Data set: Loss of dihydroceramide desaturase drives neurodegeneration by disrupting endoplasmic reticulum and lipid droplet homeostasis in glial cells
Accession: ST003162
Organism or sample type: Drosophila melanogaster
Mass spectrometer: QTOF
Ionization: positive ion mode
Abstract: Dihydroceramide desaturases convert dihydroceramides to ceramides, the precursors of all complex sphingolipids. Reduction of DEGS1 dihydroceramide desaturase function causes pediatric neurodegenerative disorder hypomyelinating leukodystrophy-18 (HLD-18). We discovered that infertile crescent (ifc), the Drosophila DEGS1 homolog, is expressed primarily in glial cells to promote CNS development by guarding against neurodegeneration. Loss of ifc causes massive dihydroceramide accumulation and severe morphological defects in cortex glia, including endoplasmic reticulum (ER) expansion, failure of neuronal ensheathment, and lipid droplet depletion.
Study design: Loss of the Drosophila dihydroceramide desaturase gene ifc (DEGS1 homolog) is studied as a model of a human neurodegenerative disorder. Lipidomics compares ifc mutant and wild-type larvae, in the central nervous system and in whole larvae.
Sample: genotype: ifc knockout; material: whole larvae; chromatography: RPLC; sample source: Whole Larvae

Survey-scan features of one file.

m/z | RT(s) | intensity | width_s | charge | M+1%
800.590 | 908 | 1.6e3 | 10 | - | -
1185.792 | 908 | 1.4e3 | 5 | 2 | 82
1523.084 | 909 | 4.6e3 | 5 | 2 | 180
1534.583 | 909 | 4.4e3 | 5 | 2 | 274
885.655 | 909 | 3.7e3 | 10 | - | -
1145.315 | 909 | 3.1e3 | 6 | 2 | 117
1143.301 | 909 | 2.6e3 | 7 | 2 | 126
1591.075 | 909 | 1.6e3 | 4 | 1 | 77
1206.787 | 909 | 1.6e3 | 5 | 2 | 131
1574.068 | 909 | 1.6e3 | 5 | 2 | 98
1187.293 | 909 | 1.4e3 | 3 | 2 | 105
767.545 | 909 | 9.2e3 | 7 | 2 | 107
184.073 | 909 | 5.0e3 | 7 | - | -
1510.579 | 909 | 2.3e3 | 6 | 2 | 112
1537.086 | 909 | 1.9e3 | 5 | - | -
1153.299 | 909 | 1.5e3 | 5 | 1 | 104
483.405 | 910 | 4.0e3 | 8 | - | -
776.029 | 910 | 2.3e3 | 6 | - | -
755.039 | 910 | 1.8e3 | 9 | - | -
1486.083 | 910 | 6.6e3 | 7 | 1 | 91
1144.806 | 910 | 1.5e3 | 7 | - | -
1517.065 | 910 | 1.5e3 | 4 | - | -
1509.067 | 911 | 1.5e3 | 8 | 1 | 118
886.658 | 911 | 2.0e3 | 9 | - | -
397.755 | 911 | 1.7e3 | 8 | - | -
798.466 | 912 | 1.4e3 | 5 | - | -
861.632 | 912 | 1.7e3 | 4 | 1 | 72
804.477 | 913 | 2.0e3 | 5 | 1 | 48
1466.018 | 913 | 6.0e3 | 5 | 1 | 92
551.494 | 913 | 1.8e3 | 7 | - | -
1447.998 | 914 | 2.5e3 | 5 | 1 | 85
822.622 | 914 | 1.4e3 | 6 | 1 | 78
743.483 | 914 | 5.8e3 | 6 | 1 | 44
733.459 | 914 | 3.5e3 | 13 | - | -
721.501 | 915 | 5.9e3 | 5 | 1 | 41
285.241 | 915 | 3.4e3 | 3 | - | -
1419.939 | 915 | 1.9e3 | 6 | 1 | 103
1013.798 | 915 | 1.4e3 | 6 | 1 | 91
732.455 | 916 | 8.9e3 | 13 | - | -
1397.956 | 916 | 8.4e3 | 5 | 1 | 85
